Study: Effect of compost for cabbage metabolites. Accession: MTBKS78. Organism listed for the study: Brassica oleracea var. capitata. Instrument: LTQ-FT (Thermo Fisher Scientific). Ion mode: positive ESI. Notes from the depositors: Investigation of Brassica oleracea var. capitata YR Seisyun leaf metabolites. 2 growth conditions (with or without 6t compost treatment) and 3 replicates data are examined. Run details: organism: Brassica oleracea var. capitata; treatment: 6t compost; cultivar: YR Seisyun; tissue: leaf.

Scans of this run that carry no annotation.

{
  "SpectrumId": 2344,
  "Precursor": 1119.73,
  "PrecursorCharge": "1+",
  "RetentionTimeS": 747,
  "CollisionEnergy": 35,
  "moz": [1091.98, 888.28, 703.79],
  "relInt": [100, 61, 35]
}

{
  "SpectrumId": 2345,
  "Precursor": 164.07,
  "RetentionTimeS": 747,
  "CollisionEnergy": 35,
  "moz": [147.10],
  "relInt": [100]
}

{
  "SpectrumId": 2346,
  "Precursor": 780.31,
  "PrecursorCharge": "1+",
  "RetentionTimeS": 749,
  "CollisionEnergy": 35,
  "moz": [697.37, 631.07, 628.00, 516.45, 456.97, 438.83, 365.06, 326.98, 325.10, 308.98, 307.04, 284.96, 269.07, 255.07],
  "relInt": [36, 25, 54, 66, 66, 21, 35, 32, 100, 32, 52, 77, 27, 32]
}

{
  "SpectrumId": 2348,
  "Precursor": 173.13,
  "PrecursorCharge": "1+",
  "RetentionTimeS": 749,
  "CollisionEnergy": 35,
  "moz": [156.10, 155.27, 145.13, 132.14, 131.25],
  "relInt": [100, 23, 4, 20, 8]
}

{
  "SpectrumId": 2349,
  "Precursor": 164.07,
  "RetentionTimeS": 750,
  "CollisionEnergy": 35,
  "moz": [147.10],
  "relInt": [100]
}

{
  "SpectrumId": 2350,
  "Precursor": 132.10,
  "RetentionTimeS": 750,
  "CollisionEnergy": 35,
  "moz": [86.14],
  "relInt": [100]
}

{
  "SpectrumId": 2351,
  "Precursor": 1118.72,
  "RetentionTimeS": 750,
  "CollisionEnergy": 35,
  "moz": [1074.35, 992.87],
  "relInt": [100, 50]
}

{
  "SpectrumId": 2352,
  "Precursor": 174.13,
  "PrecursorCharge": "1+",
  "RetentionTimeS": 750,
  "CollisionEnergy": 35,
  "moz": [165.32, 162.11, 157.24, 156.15, 154.12, 153.50, 146.10, 142.24, 133.05, 132.11, 128.18, 118.19, 114.18, 106.14],
  "relInt": [15, 16, 87, 100, 23, 19, 20, 15, 35, 53, 40, 9, 32, 10]
}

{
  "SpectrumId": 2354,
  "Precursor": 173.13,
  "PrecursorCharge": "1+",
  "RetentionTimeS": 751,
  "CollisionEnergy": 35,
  "moz": [156.09, 155.12, 132.06, 131.26, 130.17, 117.26],
  "relInt": [100, 25, 25, 5, 5, 5]
}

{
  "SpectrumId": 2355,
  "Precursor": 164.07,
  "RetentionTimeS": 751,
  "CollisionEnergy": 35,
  "moz": [147.09],
  "relInt": [100]
}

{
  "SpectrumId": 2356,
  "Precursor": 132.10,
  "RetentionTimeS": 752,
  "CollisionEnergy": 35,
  "moz": [86.17],
  "relInt": [100]
}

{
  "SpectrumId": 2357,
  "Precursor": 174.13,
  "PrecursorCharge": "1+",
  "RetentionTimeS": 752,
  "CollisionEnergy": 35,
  "moz": [157.22, 156.16, 154.01, 153.31, 146.18, 142.19, 133.11, 132.13, 130.16, 128.20, 118.05, 117.04, 114.11, 102.21],
  "relInt": [94, 100, 15, 31, 23, 14, 6, 38, 8, 47, 6, 7, 57, 9]
}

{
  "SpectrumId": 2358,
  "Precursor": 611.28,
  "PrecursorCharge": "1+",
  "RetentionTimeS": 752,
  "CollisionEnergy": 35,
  "moz": [579.31, 578.28, 450.19, 449.23, 448.21, 437.22, 399.37, 398.28, 397.25, 369.25, 368.26, 366.24, 196.16, 195.17],
  "relInt": [7, 33, 18, 97, 40, 14, 15, 100, 45, 10, 6, 13, 7, 14]
}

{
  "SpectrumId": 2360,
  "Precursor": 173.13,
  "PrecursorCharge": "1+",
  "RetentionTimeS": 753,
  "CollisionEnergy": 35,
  "moz": [156.19, 155.24, 132.01, 131.32, 130.12],
  "relInt": [100, 24, 28, 7, 5]
}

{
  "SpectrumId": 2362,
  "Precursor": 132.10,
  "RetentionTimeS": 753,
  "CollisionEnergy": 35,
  "moz": [86.18],
  "relInt": [100]
}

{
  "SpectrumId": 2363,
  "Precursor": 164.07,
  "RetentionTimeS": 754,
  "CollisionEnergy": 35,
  "moz": [147.08],
  "relInt": [100]
}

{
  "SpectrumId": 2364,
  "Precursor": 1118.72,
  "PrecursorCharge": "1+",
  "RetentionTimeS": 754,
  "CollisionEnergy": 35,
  "moz": [1010.66, 676.22, 606.74],
  "relInt": [42, 100, 65]
}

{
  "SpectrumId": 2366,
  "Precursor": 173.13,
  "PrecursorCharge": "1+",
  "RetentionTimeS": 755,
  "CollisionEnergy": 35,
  "moz": [156.11, 155.10, 132.09],
  "relInt": [100, 16, 28]
}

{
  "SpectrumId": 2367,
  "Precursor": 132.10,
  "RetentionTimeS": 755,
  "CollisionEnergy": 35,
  "moz": [86.15],
  "relInt": [100]
}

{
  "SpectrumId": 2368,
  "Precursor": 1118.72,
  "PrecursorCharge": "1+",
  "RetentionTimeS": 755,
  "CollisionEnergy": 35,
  "moz": [1064.51, 649.06],
  "relInt": [100, 31]
}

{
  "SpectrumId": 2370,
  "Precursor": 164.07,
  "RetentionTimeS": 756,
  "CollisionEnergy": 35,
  "moz": [147.09],
  "relInt": [100]
}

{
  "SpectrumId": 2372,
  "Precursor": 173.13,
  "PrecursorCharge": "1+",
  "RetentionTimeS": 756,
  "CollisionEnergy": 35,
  "moz": [156.26, 155.33, 145.23, 132.09, 131.03],
  "relInt": [100, 36, 8, 24, 5]
}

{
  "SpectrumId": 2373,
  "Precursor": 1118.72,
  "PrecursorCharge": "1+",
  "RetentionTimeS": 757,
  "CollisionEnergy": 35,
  "moz": [646.54, 501.49],
  "relInt": [13, 100]
}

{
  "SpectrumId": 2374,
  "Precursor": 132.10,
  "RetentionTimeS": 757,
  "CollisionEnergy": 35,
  "moz": [86.11],
  "relInt": [100]
}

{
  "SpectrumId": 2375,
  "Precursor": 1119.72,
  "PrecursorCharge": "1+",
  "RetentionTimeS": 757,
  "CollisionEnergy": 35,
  "moz": [1087.25, 1067.66, 528.33],
  "relInt": [100, 72, 24]
}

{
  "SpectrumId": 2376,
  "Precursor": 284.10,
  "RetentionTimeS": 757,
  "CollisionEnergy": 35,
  "moz": [152.16],
  "relInt": [100]
}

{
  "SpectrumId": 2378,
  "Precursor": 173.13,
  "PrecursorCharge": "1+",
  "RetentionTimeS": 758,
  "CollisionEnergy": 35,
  "moz": [156.11, 155.09, 145.18, 132.09],
  "relInt": [100, 16, 5, 28]
}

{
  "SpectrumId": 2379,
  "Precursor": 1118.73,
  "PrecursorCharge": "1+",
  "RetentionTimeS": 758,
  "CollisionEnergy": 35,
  "moz": [978.06, 338.92],
  "relInt": [25, 100]
}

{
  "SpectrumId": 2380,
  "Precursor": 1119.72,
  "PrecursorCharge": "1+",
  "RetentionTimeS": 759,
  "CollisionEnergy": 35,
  "moz": [408.29],
  "relInt": [100]
}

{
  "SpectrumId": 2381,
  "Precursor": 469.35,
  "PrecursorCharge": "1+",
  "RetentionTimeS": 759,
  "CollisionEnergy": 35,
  "moz": [452.60, 451.21, 441.08, 427.02, 425.36, 423.34, 381.73, 351.13, 348.24, 338.22, 266.23, 255.32, 211.36, 156.42],
  "relInt": [46, 46, 17, 21, 100, 18, 50, 17, 24, 16, 26, 29, 20, 20]
}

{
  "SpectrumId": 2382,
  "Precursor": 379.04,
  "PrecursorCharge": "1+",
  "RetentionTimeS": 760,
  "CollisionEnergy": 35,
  "moz": [310.96, 309.96],
  "relInt": [100, 33]
}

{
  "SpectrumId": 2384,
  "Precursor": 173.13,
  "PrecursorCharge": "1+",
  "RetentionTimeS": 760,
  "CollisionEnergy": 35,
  "moz": [156.18, 155.24, 132.05, 131.25],
  "relInt": [100, 19, 27, 6]
}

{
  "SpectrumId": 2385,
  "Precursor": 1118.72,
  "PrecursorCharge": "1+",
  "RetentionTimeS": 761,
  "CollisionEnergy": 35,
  "moz": [727.89, 519.40],
  "relInt": [56, 100]
}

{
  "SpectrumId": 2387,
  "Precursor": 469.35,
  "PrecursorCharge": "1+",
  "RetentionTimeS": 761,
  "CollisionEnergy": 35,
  "moz": [451.44, 450.77, 439.05, 427.97, 423.16, 411.38, 402.82, 358.33, 353.07, 340.25, 313.30, 265.93, 213.16, 195.08],
  "relInt": [45, 98, 40, 56, 46, 45, 53, 50, 43, 48, 51, 100, 43, 46]
}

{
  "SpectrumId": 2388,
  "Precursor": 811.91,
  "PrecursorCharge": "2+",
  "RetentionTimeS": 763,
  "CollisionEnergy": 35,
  "moz": [1222.59, 1166.65, 1165.58, 1164.54, 1066.52, 794.05, 788.57, 737.52, 736.80, 723.59, 722.79, 680.97, 680.21, 666.25],
  "relInt": [9, 8, 21, 8, 8, 9, 29, 51, 100, 8, 13, 24, 43, 13]
}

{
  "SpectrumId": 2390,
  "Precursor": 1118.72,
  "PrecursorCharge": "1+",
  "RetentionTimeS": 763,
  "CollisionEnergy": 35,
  "moz": [1077.45],
  "relInt": [100]
}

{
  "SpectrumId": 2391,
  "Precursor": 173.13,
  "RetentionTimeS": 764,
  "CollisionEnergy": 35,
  "moz": [156.12, 155.24, 145.26, 132.10, 131.08],
  "relInt": [100, 20, 5, 21, 6]
}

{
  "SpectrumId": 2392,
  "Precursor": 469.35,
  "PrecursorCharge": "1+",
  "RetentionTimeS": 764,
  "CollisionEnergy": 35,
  "moz": [452.19, 451.06, 442.05, 429.02, 425.18, 409.14, 379.14, 358.28, 348.32, 338.38, 319.00, 307.03, 260.99, 221.23],
  "relInt": [28, 100, 15, 20, 30, 19, 37, 15, 15, 9, 24, 37, 10, 8]
}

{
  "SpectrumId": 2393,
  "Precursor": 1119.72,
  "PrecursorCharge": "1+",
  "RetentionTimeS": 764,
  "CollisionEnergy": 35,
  "moz": [1062.40, 510.21],
  "relInt": [95, 100]
}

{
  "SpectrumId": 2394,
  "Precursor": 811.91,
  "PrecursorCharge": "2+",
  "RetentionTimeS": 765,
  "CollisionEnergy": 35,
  "moz": [1165.56, 1164.51, 1066.52, 802.24, 793.66, 789.11, 788.36, 737.56, 736.84, 723.59, 722.81, 681.08, 680.33, 666.27],
  "relInt": [18, 8, 7, 7, 9, 13, 15, 35, 100, 9, 10, 19, 48, 10]
}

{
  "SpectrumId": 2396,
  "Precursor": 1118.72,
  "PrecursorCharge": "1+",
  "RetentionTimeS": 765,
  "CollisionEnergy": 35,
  "moz": [1046.76],
  "relInt": [100]
}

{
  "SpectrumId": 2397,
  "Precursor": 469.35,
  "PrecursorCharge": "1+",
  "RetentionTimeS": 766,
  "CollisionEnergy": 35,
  "moz": [452.24, 451.20, 443.89, 434.20, 421.07, 406.95, 382.48, 379.19, 374.23, 354.37, 307.12, 288.23, 187.44, 147.30],
  "relInt": [36, 100, 62, 31, 92, 24, 27, 39, 24, 27, 43, 35, 26, 40]
}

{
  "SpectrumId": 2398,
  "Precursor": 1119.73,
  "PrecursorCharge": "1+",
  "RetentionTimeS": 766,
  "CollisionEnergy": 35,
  "moz": [1058.01, 1038.33, 910.56, 888.30, 609.45],
  "relInt": [35, 77, 39, 100, 18]
}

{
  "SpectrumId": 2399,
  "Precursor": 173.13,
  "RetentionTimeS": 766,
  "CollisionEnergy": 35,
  "moz": [156.12, 155.26, 132.13, 131.12],
  "relInt": [100, 26, 22, 4]
}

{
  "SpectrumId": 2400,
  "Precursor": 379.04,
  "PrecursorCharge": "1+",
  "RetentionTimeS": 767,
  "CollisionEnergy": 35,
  "moz": [311.06, 310.00],
  "relInt": [100, 31]
}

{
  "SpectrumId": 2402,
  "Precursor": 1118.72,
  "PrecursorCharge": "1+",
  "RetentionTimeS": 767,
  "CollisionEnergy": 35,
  "moz": [1043.42, 1005.17, 467.03],
  "relInt": [88, 100, 15]
}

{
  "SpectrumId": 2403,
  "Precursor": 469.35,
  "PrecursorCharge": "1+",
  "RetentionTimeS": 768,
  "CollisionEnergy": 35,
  "moz": [452.07, 451.15, 433.45, 394.13, 388.92, 379.05, 355.07, 351.54, 346.00, 340.17, 308.18, 307.10, 289.50, 217.12],
  "relInt": [35, 100, 33, 29, 29, 66, 37, 34, 27, 57, 56, 47, 31, 31]
}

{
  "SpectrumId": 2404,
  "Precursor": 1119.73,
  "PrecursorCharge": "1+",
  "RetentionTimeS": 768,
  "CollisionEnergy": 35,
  "moz": [1092.06, 986.92, 791.36, 753.25],
  "relInt": [79, 38, 68, 100]
}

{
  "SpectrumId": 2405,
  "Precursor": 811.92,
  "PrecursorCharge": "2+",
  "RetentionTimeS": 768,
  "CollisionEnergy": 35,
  "moz": [1222.56, 1165.56, 1164.57, 1066.54, 802.18, 793.78, 789.09, 788.43, 737.98, 736.99, 722.80, 680.51, 679.83, 666.23],
  "relInt": [6, 13, 6, 6, 6, 6, 10, 11, 7, 100, 8, 35, 6, 9]
}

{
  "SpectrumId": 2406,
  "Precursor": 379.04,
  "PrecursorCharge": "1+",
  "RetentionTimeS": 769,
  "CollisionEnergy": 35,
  "moz": [310.97, 309.96],
  "relInt": [100, 30]
}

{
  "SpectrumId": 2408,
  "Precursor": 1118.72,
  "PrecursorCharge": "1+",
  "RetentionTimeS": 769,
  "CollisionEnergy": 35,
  "moz": [1100.30, 877.68, 804.41],
  "relInt": [100, 92, 86]
}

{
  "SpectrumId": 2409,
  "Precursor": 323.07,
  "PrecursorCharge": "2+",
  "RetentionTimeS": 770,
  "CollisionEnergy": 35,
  "moz": [570.07, 517.14, 516.08, 441.13, 396.01, 387.12, 315.23, 314.57, 292.26, 291.56, 286.23, 285.63, 258.68, 130.09],
  "relInt": [12, 11, 74, 16, 13, 100, 11, 81, 11, 47, 9, 54, 59, 95]
}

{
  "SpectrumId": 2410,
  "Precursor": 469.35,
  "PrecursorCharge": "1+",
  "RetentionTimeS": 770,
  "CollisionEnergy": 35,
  "moz": [457.80, 455.00, 451.15, 450.18, 427.68, 411.97, 409.36, 394.11, 379.31, 378.03, 340.14, 306.81, 244.06, 179.20],
  "relInt": [94, 42, 74, 28, 43, 100, 30, 35, 34, 25, 48, 37, 18, 30]
}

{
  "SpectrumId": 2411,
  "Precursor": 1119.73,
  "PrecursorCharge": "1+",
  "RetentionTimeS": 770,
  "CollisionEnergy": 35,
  "moz": [1101.63, 1023.27, 1008.68, 669.62],
  "relInt": [32, 100, 19, 17]
}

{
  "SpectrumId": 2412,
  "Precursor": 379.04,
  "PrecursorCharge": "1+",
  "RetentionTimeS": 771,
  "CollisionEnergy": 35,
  "moz": [310.96, 309.99],
  "relInt": [100, 32]
}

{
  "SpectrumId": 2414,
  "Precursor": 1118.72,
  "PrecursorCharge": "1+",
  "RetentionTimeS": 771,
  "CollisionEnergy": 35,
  "moz": [1086.98, 1075.78, 1038.04],
  "relInt": [100, 29, 18]
}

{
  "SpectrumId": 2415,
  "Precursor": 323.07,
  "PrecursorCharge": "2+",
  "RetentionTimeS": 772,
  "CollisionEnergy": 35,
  "moz": [570.16, 517.10, 516.07, 441.09, 396.04, 388.13, 387.09, 339.12, 315.23, 314.52, 291.62, 285.66, 258.66, 130.10],
  "relInt": [14, 7, 70, 17, 14, 8, 100, 5, 8, 85, 67, 62, 58, 89]
}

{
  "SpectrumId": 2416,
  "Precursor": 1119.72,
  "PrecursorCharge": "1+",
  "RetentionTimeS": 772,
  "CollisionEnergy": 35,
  "moz": [966.83, 876.07],
  "relInt": [55, 100]
}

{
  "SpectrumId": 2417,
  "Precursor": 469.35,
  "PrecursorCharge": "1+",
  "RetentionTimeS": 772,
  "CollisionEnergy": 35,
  "moz": [456.61, 451.99, 450.95, 433.08, 427.90, 426.39, 403.13, 395.35, 376.90, 350.49, 341.29, 340.00, 307.16, 220.30],
  "relInt": [25, 49, 100, 27, 70, 41, 35, 99, 26, 61, 63, 43, 26, 29]
}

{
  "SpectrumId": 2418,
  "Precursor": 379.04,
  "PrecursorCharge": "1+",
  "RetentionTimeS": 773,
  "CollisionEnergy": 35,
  "moz": [310.95, 309.98],
  "relInt": [100, 31]
}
